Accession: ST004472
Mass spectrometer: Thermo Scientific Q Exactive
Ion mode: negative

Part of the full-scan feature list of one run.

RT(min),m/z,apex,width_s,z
1.02,214.880,2.5e5,2,-
1.02,209.949,1.7e5,2,-
1.03,232.975,7.8e5,2,-
1.03,187.861,2.2e5,3,-
1.04,124.984,9.5e5,2,-
1.04,183.037,3.2e5,2,-
1.09,171.139,4.0e5,15,1
1.09,129.092,2.4e5,12,-
1.09,115.076,3.8e5,14,1
1.21,356.171,1.8e5,55,1
1.25,118.918,1.3e5,41,-
1.38,210.931,1.8e5,49,-
1.38,208.934,4.5e5,48,-
1.38,235.953,3.5e5,48,-
1.46,300.968,2.0e5,53,-
1.46,278.000,1.2e5,49,-
1.57,95.952,4.5e5,54,-
1.65,119.976,3.3e5,60,-
1.66,112.955,2.2e5,53,-
1.66,250.981,1.6e5,48,-
1.73,154.947,1.6e5,46,-
1.73,194.906,1.5e5,51,-
1.76,122.976,1.3e5,56,-
1.82,80.917,1.4e5,58,-
1.84,172.958,2.9e5,47,-
1.84,196.994,2.7e5,46,-
1.93,300.140,1.4e5,10,-
1.93,281.132,1.3e5,7,2
1.94,666.059,3.5e5,12,1
1.94,500.102,2.0e5,10,1
1.94,307.130,2.0e5,8,-
1.94,222.093,1.7e5,8,2
1.94,258.103,1.6e5,8,2
1.94,207.994,1.6e5,11,2
1.94,498.930,1.5e5,10,-
1.94,736.137,1.3e5,11,-
1.96,268.041,2.0e5,9,2
1.97,321.044,7.2e5,12,-
1.98,259.111,5.4e5,7,2
1.98,217.976,4.8e5,15,-
1.98,302.137,2.3e5,7,2
1.98,301.093,1.9e5,7,-
1.98,509.330,1.5e5,14,-
1.99,287.114,2.1e5,8,-
1.99,308.137,8.0e5,8,2
1.99,295.129,4.7e5,8,2
1.99,279.163,2.6e5,9,1
1.99,307.111,2.3e5,12,2
1.99,505.335,1.5e5,10,-
2.00,295.613,1.7e5,9,-
2.00,289.130,6.9e5,7,2
2.00,288.122,5.5e5,8,2
2.00,337.205,1.8e5,8,1
2.01,220.968,2.1e5,15,-
2.01,300.122,1.6e5,7,2
2.02,281.124,1.0e6,6,2
2.02,295.111,5.6e5,9,-
2.02,479.319,2.7e5,11,-
2.02,266.101,1.4e5,7,2
2.02,302.119,1.4e5,13,2
2.03,315.127,5.7e5,6,2
2.03,309.174,4.6e5,9,1
2.03,216.994,2.5e5,6,2
2.03,353.200,2.5e5,8,1
2.03,294.104,1.9e5,7,2
2.03,315.109,1.9e5,11,2
2.03,484.304,1.9e5,11,-
2.03,215.997,1.6e5,17,-
2.03,294.122,1.6e5,17,-
2.03,200.986,1.4e5,16,-
2.03,317.143,1.4e5,9,-
2.03,239.997,2.3e5,17,-
2.04,301.130,5.2e5,7,-
2.04,303.127,3.7e5,10,-
2.04,250.145,3.5e5,11,-
2.04,218.979,2.6e5,15,-
2.04,316.134,7.8e5,9,2
2.04,481.299,5.6e5,10,1
2.04,340.203,5.5e5,8,-
2.04,267.109,3.4e5,6,2
2.04,280.040,3.3e5,6,2
2.04,310.135,2.6e5,8,-
2.04,307.064,1.8e5,11,1
2.04,302.101,1.5e5,14,2
2.04,341.195,1.3e5,7,-
2.04,397.226,1.3e5,8,-
2.05,172.991,1.1e6,15,1
2.05,309.127,4.5e5,12,-
2.06,316.117,2.8e5,11,-
2.06,201.023,1.7e5,14,-
2.06,267.098,1.4e5,7,-
2.06,303.629,1.4e5,8,-
2.08,308.119,8.6e5,7,2
2.08,311.144,1.5e5,8,-
2.08,309.629,1.5e5,10,-
2.08,224.062,1.4e5,5,2
2.08,162.982,1.3e5,9,-
2.08,296.119,1.0e6,7,2
2.08,315.137,5.8e5,8,-
2.08,537.325,2.3e5,8,1
2.09,489.277,6.9e5,16,1
2.09,323.124,3.2e5,7,2
2.09,484.172,2.8e5,17,-
2.09,547.282,2.6e5,6,1
2.09,249.149,2.1e5,7,-
2.09,246.075,2.9e5,7,-
2.09,283.110,2.7e5,7,1
2.09,304.135,2.1e5,8,2
2.10,653.301,5.2e5,7,1
2.10,535.282,4.2e5,6,1
2.10,299.630,2.3e5,7,2
2.10,230.013,1.4e5,13,-
2.10,230.997,1.4e5,15,-
2.11,307.158,3.1e5,7,-
2.12,842.505,8.3e5,7,1
2.12,497.294,2.5e5,8,1
2.12,297.127,6.8e5,12,-
2.12,321.174,3.5e5,6,-
2.12,247.083,2.9e5,6,2
2.12,499.309,1.3e5,8,-
2.13,263.583,1.7e5,5,-
2.13,471.149,1.4e5,8,-
2.13,223.134,5.0e5,8,1
2.13,818.505,3.3e5,7,-
2.13,315.196,2.8e5,6,1
2.13,294.627,1.8e5,5,-
2.13,284.606,1.4e5,6,2
2.14,324.132,4.0e5,8,2
2.14,317.212,2.4e5,6,1
2.14,297.243,2.4e5,7,1
2.14,553.319,1.5e5,9,1
2.14,761.216,1.4e5,5,1
2.14,281.114,2.6e5,6,-
2.15,287.619,2.4e5,4,-
2.15,293.212,1.4e5,5,-
2.15,817.501,6.4e5,7,-
2.15,269.212,2.2e5,5,1
2.15,819.514,1.9e5,7,-
2.15,815.486,1.9e5,7,-
2.16,239.013,9.7e5,9,1
2.16,280.612,7.0e5,7,-
2.16,495.278,1.6e5,11,1
2.17,290.083,3.7e5,6,2
2.17,297.629,2.4e5,10,-
2.17,257.176,2.4e5,5,-
2.17,373.181,1.3e5,5,-
2.17,268.997,2.4e5,10,-
2.17,434.238,1.8e5,5,1
2.17,183.175,1.5e5,5,-
2.17,229.181,1.3e5,5,-
2.18,217.017,2.9e5,9,-
2.18,281.620,2.4e5,5,-
2.18,551.268,2.2e5,7,1
2.18,430.205,1.5e5,5,1
2.19,303.109,7.2e5,7,2
2.19,105.920,1.3e5,19,-
2.19,369.980,1.3e5,4,-
2.19,304.117,3.0e5,10,-
2.19,293.612,2.7e5,11,2
2.19,451.273,2.5e5,5,1
2.19,277.598,1.3e5,6,-
2.19,295.121,1.3e5,11,-
2.20,307.627,4.9e5,7,2
2.20,209.118,2.4e5,5,-
2.20,317.125,1.6e5,13,-
2.20,497.167,1.7e5,5,1
2.22,239.129,2.2e5,9,-
2.22,207.102,1.5e5,6,-
2.22,241.072,2.3e5,5,2
2.22,343.249,1.4e5,6,-
2.24,269.131,1.7e5,8,-
2.24,513.288,2.3e5,12,-
2.24,475.180,2.0e5,7,-
2.25,163.486,1.5e5,5,-
2.27,221.083,2.5e5,6,-
2.27,313.238,1.8e5,5,-
2.28,430.332,6.9e5,5,1
2.28,308.635,5.4e5,7,-
2.28,301.627,3.9e5,6,2
2.28,819.514,1.7e5,6,1
2.28,428.317,1.6e5,4,1
2.28,247.011,1.4e5,6,-
2.29,793.501,4.3e5,6,1
2.29,473.164,2.8e5,6,-
2.29,181.087,2.4e5,7,-
2.29,440.316,2.1e5,5,1
2.29,797.531,1.5e5,6,-
2.29,414.303,1.4e5,5,-
2.29,665.314,1.3e5,5,1
2.29,271.228,3.4e5,5,1
2.30,296.606,1.1e6,9,2
2.30,300.619,3.4e5,13,2
2.30,426.301,2.8e5,4,-
2.30,309.136,1.8e5,8,-
2.30,275.593,1.4e5,4,-
2.30,459.344,1.3e5,5,-
2.31,277.144,5.5e5,5,-
2.31,402.301,3.5e5,5,-
2.31,795.516,2.7e5,6,1
2.31,137.024,2.1e5,6,-
2.31,381.373,1.5e5,5,-
2.31,527.268,1.4e5,7,-
2.32,745.501,4.1e5,6,-
2.32,416.317,3.1e5,5,1
2.32,394.332,2.9e5,4,1
2.32,339.216,2.8e5,5,-
2.32,767.486,1.7e5,6,-
2.32,171.012,1.6e5,5,-
2.32,525.252,1.6e5,4,-
2.32,276.103,1.4e5,2,-
2.32,382.332,4.1e5,4,-
2.32,348.141,3.7e5,3,1
2.32,743.486,3.2e5,5,-
2.32,257.227,2.3e5,6,-
2.32,637.282,1.9e5,8,-
2.32,473.257,1.8e5,2,-
2.33,465.267,2.4e5,5,-
2.33,773.531,1.6e5,5,1
2.33,423.220,4.9e5,5,1
2.33,746.504,2.3e5,4,-
2.33,370.278,1.9e5,4,-
2.33,693.582,1.7e5,3,1
2.33,356.175,1.3e5,3,-
2.34,353.342,9.9e5,4,1
2.34,325.217,5.8e5,8,1
2.34,338.314,5.2e5,4,1
2.34,351.326,5.2e5,5,1
2.34,368.316,4.8e5,5,1
2.34,392.317,4.0e5,5,-
2.34,747.516,3.4e5,5,1
2.34,328.046,3.3e5,4,-
2.34,169.087,3.3e5,4,-
2.34,312.132,3.0e5,5,-
2.34,255.212,2.6e5,4,-
2.34,379.357,2.4e5,4,-
2.34,150.056,2.0e5,6,-
2.34,348.642,1.5e5,3,2
2.34,342.246,1.5e5,4,-
2.34,744.489,1.4e5,5,-
2.34,393.373,1.4e5,5,-
2.34,360.200,4.8e5,5,-
2.34,285.596,3.4e5,6,-
2.34,168.066,2.2e5,5,-
2.34,227.201,1.6e5,2,-
2.34,660.507,1.5e5,3,-
2.34,364.212,1.3e5,2,-
2.35,357.279,1.1e6,5,1
2.35,593.228,5.5e5,9,-
2.35,263.130,5.0e5,7,-
2.35,361.311,2.1e5,3,-
2.35,326.314,1.3e5,2,-
2.35,333.279,8.9e5,5,1
2.35,657.486,5.6e5,3,1
2.35,335.295,5.2e5,5,-
2.35,96.960,4.3e5,6,-
2.35,87.045,3.6e5,29,-
2.35,355.166,2.7e5,5,2
2.35,359.295,2.4e5,4,-
2.35,669.582,1.4e5,2,-
2.35,354.301,1.3e5,3,-
2.36,269.139,7.4e5,5,-
2.36,305.124,5.6e5,5,2
2.36,345.243,4.1e5,4,-
2.36,225.113,3.7e5,6,-
2.36,654.302,3.3e5,7,-
2.36,594.221,2.3e5,6,-
2.36,316.632,2.3e5,5,-
2.36,273.098,1.6e5,4,-
2.36,378.301,1.6e5,3,-
2.36,166.050,1.5e5,9,-
2.36,509.257,1.5e5,6,-
2.36,453.231,1.4e5,2,-
2.36,637.518,1.4e5,2,-
2.36,273.185,7.6e5,4,1
2.36,325.311,5.3e5,4,-
2.36,399.220,5.1e5,4,-
2.36,340.329,4.5e5,4,-
2.36,441.267,3.3e5,2,-
2.36,263.013,2.7e5,8,-
2.36,785.495,2.3e5,4,-
2.36,290.119,2.2e5,2,-
2.36,316.236,2.2e5,2,-
2.36,317.212,2.0e5,3,-
2.36,649.614,2.0e5,2,-
2.36,287.202,1.7e5,2,-
2.36,691.330,1.6e5,1,-
2.36,469.343,1.4e5,3,-
2.37,296.613,6.1e5,8,-
2.37,629.457,6.0e5,3,1
2.37,468.120,5.2e5,5,-
2.37,606.459,4.7e5,4,-
2.37,281.094,4.3e5,2,-
2.37,635.503,4.3e5,3,1
2.37,615.534,4.2e5,2,1
2.37,659.503,3.5e5,3,-
2.37,421.271,3.3e5,5,-
2.37,337.167,3.2e5,3,-
2.37,303.607,3.1e5,4,-
2.37,285.186,2.0e5,2,-
2.37,248.146,1.7e5,2,-
2.37,276.029,1.6e5,3,-
2.37,609.488,8.0e5,5,-
2.37,363.209,4.8e5,6,-
2.37,301.383,4.1e5,2,-
2.37,73.249,2.4e5,3,-
2.37,138.056,2.4e5,7,-
2.37,295.120,2.3e5,4,-
2.37,255.992,2.2e5,4,-
2.38,614.523,5.2e5,3,-
2.38,576.230,2.8e5,3,-
2.38,319.263,2.1e5,3,-
2.38,281.401,7.7e5,3,-
2.38,612.507,7.6e5,5,-
2.38,95.952,5.8e5,5,-
2.38,199.097,4.8e5,3,-
2.38,323.295,4.5e5,5,-
2.38,289.110,4.2e5,2,-
2.38,306.242,3.9e5,5,-
2.38,304.408,3.8e5,3,-
2.38,299.259,3.3e5,5,-
2.38,403.288,2.8e5,4,-
2.38,259.233,1.7e5,1,-
2.39,605.456,9.2e5,4,-
2.39,182.045,8.4e5,7,-
2.39,320.169,8.2e5,5,1
2.39,457.153,4.0e5,6,-
2.39,236.173,3.8e5,4,-
2.39,591.535,3.7e5,3,-
2.39,243.991,2.7e5,4,-
2.39,425.235,2.1e5,3,-
2.39,277.146,1.8e5,2,-
2.39,284.113,1.1e6,4,-
2.39,279.385,8.3e5,2,-
2.39,589.518,6.5e5,5,1
2.39,421.298,4.5e5,4,-
2.39,581.551,3.4e5,3,-
2.39,339.209,3.1e5,4,-
2.39,282.099,3.1e5,2,-
2.39,191.180,2.9e5,4,-
2.39,593.550,2.8e5,3,-
2.39,468.621,2.1e5,5,-
2.39,70.942,1.3e5,4,-
2.40,613.519,1.0e6,5,-
2.40,288.609,9.3e5,5,-
2.40,610.491,4.5e5,3,-
2.40,275.045,4.0e5,4,-
2.40,112.971,3.9e5,3,-
2.40,304.067,3.6e5,2,-
2.40,329.058,3.6e5,2,-
2.40,203.002,3.5e5,4,-
2.40,229.958,3.4e5,5,-
2.40,309.271,3.2e5,5,-
2.40,370.154,3.2e5,4,-
2.40,124.991,2.5e5,3,-
2.40,249.021,1.4e5,4,-
2.40,259.969,1.4e5,5,-
2.40,82.954,7.6e5,4,-
2.40,480.278,7.1e5,5,1
2.40,328.664,6.5e5,2,-
2.40,96.960,4.4e5,4,-
2.40,446.326,3.5e5,4,-
2.40,381.058,3.2e5,2,-
2.40,84.951,3.1e5,2,-
2.40,234.158,2.4e5,3,-
2.40,80.916,1.5e5,2,-
2.40,247.170,1.3e5,4,-
2.41,341.269,4.9e5,5,-
2.41,581.457,4.2e5,4,-
2.41,317.248,3.6e5,5,-
2.41,122.975,3.2e5,5,-
2.41,151.040,2.8e5,4,-
2.41,80.965,2.8e5,3,-
2.41,271.145,1.6e5,6,-
2.41,79.957,1.5e5,5,-
2.41,303.399,1.1e6,2,-
2.41,254.622,9.5e5,5,-
2.41,294.619,7.6e5,6,-
2.41,293.248,5.2e5,6,-
2.41,339.253,4.4e5,5,-
2.41,327.419,3.6e5,2,-
2.41,553.518,3.3e5,3,-
2.41,867.510,3.0e5,3,-
2.41,801.491,1.7e5,2,-
2.42,233.155,1.1e6,5,-
2.42,284.422,1.0e6,6,-
2.42,393.240,6.8e5,5,-
2.42,275.201,6.1e5,6,-
2.42,380.255,5.1e5,5,-
2.42,280.386,4.1e5,4,-
2.42,457.331,3.4e5,3,-
2.42,487.342,2.7e5,4,-
2.42,529.283,2.6e5,4,-
2.42,70.310,2.5e5,2,-
2.42,417.267,1.3e5,5,-
2.42,256.366,7.3e5,5,-
2.42,335.152,5.5e5,6,-
2.42,271.228,2.9e5,3,-
2.42,489.324,2.6e5,3,-
2.42,533.456,1.5e5,3,-
2.42,569.278,1.4e5,5,-
